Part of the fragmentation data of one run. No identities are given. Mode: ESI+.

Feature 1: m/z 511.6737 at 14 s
- 126.055/189
- 138.054/999
- 139.058/91
- 143.019/68
- 144.065/193
- 168.064/511
- 169.034/62
- 186.074/300
- 197.027/64
- 204.048/58
- 204.086/620
- 205.090/60
- 245.051/390
- 246.054/75
- 263.056/228
- 264.063/49
- 286.075/73
- 305.073/178
- 344.984/59
- 365.103/342
- 366.106/63
- 366.135/109

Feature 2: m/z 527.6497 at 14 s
- 125.021/228
- 127.039/206
- 174.044/242
- 183.050/459
- 184.048/142
- 184.095/999
- 192.054/341
- 245.051/291
- 255.068/398
- 256.068/123
- 263.060/189
- 264.076/245
- 273.085/166
- 305.073/372
- 345.107/209
- 347.073/195
- 354.107/525
- 355.111/175
- 365.098/398
- 366.092/177
- 383.098/147

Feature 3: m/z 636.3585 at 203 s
- 86.096/288
- 110.071/376
- 183.150/361
- 205.120/470
- 208.108/230
- 209.092/307
- 252.110/343
- 294.179/442
- 322.172/271
- 363.208/350
- 365.217/224
- 393.216/343
- 415.255/227
- 420.232/999
- 420.732/653
- 421.227/257
- 448.230/376
- 468.756/314
- 469.255/349
- 588.348/216
- 627.354/307
- 627.858/414

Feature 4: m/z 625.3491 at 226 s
- 331.952/14
- 351.960/14
- 393.971/25
- 413.978/17
- 415.974/14
- 455.987/22
- 475.996/26
- 477.990/47
- 540.007/109
- 541.007/24
- 558.018/38
- 622.029/999
- 623.033/253

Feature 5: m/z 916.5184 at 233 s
- 183.146/59
- 198.125/67
- 226.119/297
- 227.120/88
- 231.094/54
- 248.125/89
- 333.056/136
- 345.176/999
- 346.180/140
- 436.246/82
- 470.247/55
- 555.308/124
- 598.300/54
- 697.374/69
- 780.434/68

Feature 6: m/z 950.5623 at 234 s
- 226.116/126
- 233.130/354
- 261.123/857
- 262.123/105
- 279.135/109
- 354.175/223
- 376.186/999
- 377.189/248
- 379.201/127
- 453.250/158
- 478.265/118
- 663.397/257
- 663.900/182
- 712.935/390
- 713.437/282
- 713.945/87
- 762.473/526
- 762.969/260
- 763.468/164
- 892.520/98
- 893.044/112
- 950.566/661

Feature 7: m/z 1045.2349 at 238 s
- 205.116/299
- 243.108/884
- 280.164/385
- 298.174/331
- 372.153/999
- 426.234/526
- 448.233/289
- 485.235/644
- 572.328/526
- 572.832/303
- 598.318/386
- 644.833/426
- 687.380/313
- 701.380/379
- 701.880/280
- 729.402/309
- 782.908/432
- 783.412/316
- 783.910/292
- 784.946/488
- 785.448/564
- 862.483/538

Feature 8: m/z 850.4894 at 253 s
- 116.069/123
- 183.149/136
- 195.114/60
- 198.124/119
- 211.141/60
- 212.140/79
- 226.118/496
- 227.172/78
- 309.156/60
- 323.170/319
- 327.164/110
- 341.181/121
- 355.237/70
- 436.256/119
- 438.236/999
- 439.237/201
- 440.244/59
- 476.777/67
- 511.292/138
- 598.297/60
- 624.372/152
- 697.373/125

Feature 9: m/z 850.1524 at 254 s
- 101.072/98
- 116.071/112
- 183.149/151
- 198.123/82
- 211.143/70
- 226.118/487
- 227.120/75
- 227.171/74
- 309.154/86
- 323.171/280
- 327.169/113
- 341.182/107
- 342.181/75
- 355.234/154
- 436.255/136
- 438.235/999
- 439.237/226
- 440.251/78
- 511.291/146
- 598.305/84
- 624.370/112
- 697.368/93

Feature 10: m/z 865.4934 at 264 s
- 86.098/112
- 110.071/111
- 136.074/160
- 183.147/141
- 197.129/189
- 230.111/165
- 280.165/235
- 326.205/165
- 365.205/140
- 390.228/479
- 390.733/209
- 425.748/999
- 426.249/603
- 455.271/300
- 464.229/109
- 482.292/350
- 538.835/206
- 572.835/109
- 651.382/187
- 729.398/142
- 850.483/170
- 862.472/179

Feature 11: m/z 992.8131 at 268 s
- 136.074/458
- 169.133/700
- 197.128/894
- 205.118/626
- 230.112/382
- 280.165/862
- 298.174/568
- 325.187/433
- 396.224/378
- 426.235/627
- 448.229/427
- 495.289/393
- 572.331/999
- 572.831/662
- 603.347/432
- 603.850/359
- 608.379/522
- 659.889/494
- 721.465/346
- 729.406/427
- 862.479/542
- 863.477/368

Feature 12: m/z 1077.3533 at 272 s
- 136.075/498
- 169.131/472
- 197.128/476
- 205.118/825
- 230.111/515
- 280.164/600
- 298.175/563
- 408.223/461
- 417.235/698
- 417.734/420
- 426.236/610
- 438.245/644
- 473.776/619
- 474.277/417
- 530.319/478
- 572.328/999
- 572.830/789
- 729.400/457
- 784.943/518
- 785.444/468
- 862.478/905
- 933.523/451

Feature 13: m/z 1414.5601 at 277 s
- 183.149/654
- 185.163/383
- 211.143/490
- 213.158/427
- 226.117/227
- 310.213/999
- 311.215/153
- 354.176/358
- 395.300/265
- 423.295/520
- 424.301/137
- 453.246/339
- 552.316/447
- 784.946/135
- 862.479/220
- 863.483/125
- 893.516/179
- 974.606/128
- 1143.645/133
- 1361.255/116
- 1361.525/130
- 1414.549/280

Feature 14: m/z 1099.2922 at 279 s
- 169.132/403
- 183.150/420
- 197.129/381
- 205.118/527
- 226.118/461
- 272.176/409
- 280.165/348
- 298.174/458
- 300.169/984
- 354.178/999
- 369.193/657
- 387.203/792
- 426.235/535
- 453.246/656
- 468.259/768
- 486.272/372
- 552.318/525
- 572.331/598
- 572.832/411
- 663.412/411
- 862.480/590
- 873.557/376

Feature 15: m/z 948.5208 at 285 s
- 110.072/231
- 157.095/133
- 183.149/145
- 185.092/252
- 211.143/484
- 226.116/191
- 245.130/157
- 268.128/914
- 269.131/181
- 286.140/999
- 287.144/135
- 326.206/396
- 327.208/132
- 353.220/145
- 363.201/237
- 371.227/441
- 381.212/894
- 399.223/789
- 400.224/186
- 507.224/386
- 845.434/145
- 948.518/516

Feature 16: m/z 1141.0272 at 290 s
- 101.070/203
- 183.149/406
- 198.123/268
- 211.144/204
- 226.118/999
- 309.158/188
- 323.169/382
- 327.167/270
- 354.177/239
- 355.235/271
- 436.252/357
- 440.253/183
- 453.247/171
- 511.287/406
- 572.329/237
- 572.834/174
- 624.371/467
- 697.368/281
- 784.944/233
- 862.477/268
- 1051.596/421
- 1052.604/240

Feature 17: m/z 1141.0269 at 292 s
- 183.148/483
- 198.123/237
- 211.144/337
- 226.118/999
- 323.171/404
- 327.167/313
- 354.180/317
- 355.233/409
- 426.234/198
- 436.255/295
- 440.251/268
- 453.244/269
- 511.288/501
- 526.301/221
- 552.315/205
- 572.330/371
- 624.373/606
- 625.374/215
- 697.375/270
- 862.486/237
- 1051.597/457
- 1052.600/333

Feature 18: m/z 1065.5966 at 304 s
- 183.151/156
- 197.129/108
- 198.124/93
- 203.120/109
- 211.145/128
- 226.118/540
- 227.121/82
- 230.112/56
- 231.116/72
- 323.176/63
- 327.164/75
- 345.179/999
- 346.179/178
- 408.251/61
- 436.253/365
- 437.258/104
- 507.230/56
- 552.338/61
- 555.316/93
- 598.299/91
- 599.306/63
- 780.426/187

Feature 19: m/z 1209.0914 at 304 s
- 183.149/46
- 211.146/43
- 226.117/217
- 323.171/187
- 327.166/53
- 341.179/74
- 436.254/110
- 438.235/999
- 438.304/51
- 439.238/204
- 440.246/66
- 470.242/68
- 511.287/83
- 551.317/48
- 598.302/63
- 624.372/76
- 697.375/42
- 755.449/38
- 834.514/43
- 946.542/34
- 1059.624/98
- 1060.619/53

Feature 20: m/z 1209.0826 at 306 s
- 183.148/53
- 198.125/45
- 211.144/67
- 226.118/205
- 227.113/45
- 310.212/47
- 323.168/202
- 327.165/46
- 341.182/82
- 436.254/135
- 438.235/999
- 438.305/51
- 439.236/253
- 440.246/81
- 470.242/51
- 511.288/128
- 551.322/57
- 598.303/56
- 624.375/83
- 755.448/52
- 1059.619/112
- 1060.626/58

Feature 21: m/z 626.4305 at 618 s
- 332.959/17
- 415.973/15
- 456.990/21
- 475.992/19
- 476.995/35
- 477.988/41
- 478.992/29
- 540.007/17
- 541.008/87
- 559.019/41
- 622.036/34
- 623.032/999
- 624.034/266
- 626.431/197

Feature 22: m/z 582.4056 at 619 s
- 582.403/999
- 582.903/743

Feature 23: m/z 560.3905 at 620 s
- 559.373/45
- 559.525/43
- 560.387/999
- 560.823/52
- 560.887/646

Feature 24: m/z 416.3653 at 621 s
- 123.081/75
- 150.064/334
- 151.074/999
- 152.079/142
- 164.080/54
- 177.087/98
- 191.104/273
- 359.216/48
- 416.366/307

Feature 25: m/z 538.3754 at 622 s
- 203.055/80
- 318.792/82
- 336.801/54
- 381.800/114
- 426.794/57
- 432.746/53
- 538.378/999

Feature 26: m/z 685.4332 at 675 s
- 685.358/51
- 685.437/999

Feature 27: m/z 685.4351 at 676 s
- 671.122/21
- 685.436/999

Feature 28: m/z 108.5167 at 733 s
- 57.937/999
- 88.004/473
- 97.008/740
- 99.945/391
- 101.947/340
- 102.955/248
- 106.014/487

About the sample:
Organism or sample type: Homo sapiens
Instrument: maXis
Preparation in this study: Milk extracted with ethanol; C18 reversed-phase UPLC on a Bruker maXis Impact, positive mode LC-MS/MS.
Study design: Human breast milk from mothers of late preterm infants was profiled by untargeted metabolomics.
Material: breast milk
Extract: ethanol
Method: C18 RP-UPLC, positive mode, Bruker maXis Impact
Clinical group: healthy
Keywords: SEED, untargeted metabolomics, human breast milk
Repository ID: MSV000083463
